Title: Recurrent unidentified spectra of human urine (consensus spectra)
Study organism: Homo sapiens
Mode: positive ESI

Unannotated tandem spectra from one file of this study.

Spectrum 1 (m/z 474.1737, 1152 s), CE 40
(114.066, 4%)
(135.125, 4%)
(137.955, 4%)
(253.773, 4%)
(258.218, 4%)
(298.141, 100%)
(330.951, 4%)
(352.015, 4%)
(366.126, 4%)
(459.807, 4%)

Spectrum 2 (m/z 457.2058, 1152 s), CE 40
(64.887, 3%)
(66.928, 3%)
(94.014, 3%)
(142.939, 3%)
(145.101, 3%)
(197.839, 3%)
(279.157, 5%)
(281.172, 100%)
(351.127, 3%)
(374.933, 3%)

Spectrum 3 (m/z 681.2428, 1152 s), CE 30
(261.079, 6%)
(279.090, 23%)
(283.085, 53%)
(297.100, 6%)
(301.095, 19%)
(303.090, 56%)
(321.100, 14%)
(333.100, 6%)
(377.090, 100%)
(378.094, 10%)

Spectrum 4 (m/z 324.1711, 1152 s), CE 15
(324.171, 100%)

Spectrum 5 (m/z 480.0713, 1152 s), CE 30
(85.027, 18%)
(260.048, 29%)
(278.059, 12%)
(304.038, 80%)
(305.046, 52%)
(305.099, 12%)
(306.054, 29%)
(322.048, 100%)
(323.057, 84%)
(364.060, 37%)

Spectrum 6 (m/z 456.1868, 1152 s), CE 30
(145.101, 16%)
(271.092, 16%)
(279.157, 25%)
(280.160, 62%)
(281.077, 100%)
(294.050, 10%)
(295.045, 23%)
(298.066, 10%)
(355.066, 21%)
(383.060, 16%)

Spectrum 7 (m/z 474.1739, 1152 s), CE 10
(178.226, 1%)
(298.142, 3%)
(474.173, 100%)

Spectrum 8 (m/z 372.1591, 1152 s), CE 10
(209.154, 1%)
(372.159, 100%)

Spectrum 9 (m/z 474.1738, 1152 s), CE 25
(298.141, 100%)
(474.173, 27%)

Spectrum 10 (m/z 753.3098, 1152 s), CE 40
(74.071, 8%)
(335.139, 8%)
(340.142, 15%)
(378.145, 7%)
(379.129, 100%)
(392.172, 7%)
(409.187, 15%)
(435.166, 6%)
(452.193, 12%)
(577.276, 9%)

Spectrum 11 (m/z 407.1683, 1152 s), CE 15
(407.168, 100%)

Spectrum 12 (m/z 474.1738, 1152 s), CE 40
(298.141, 100%)
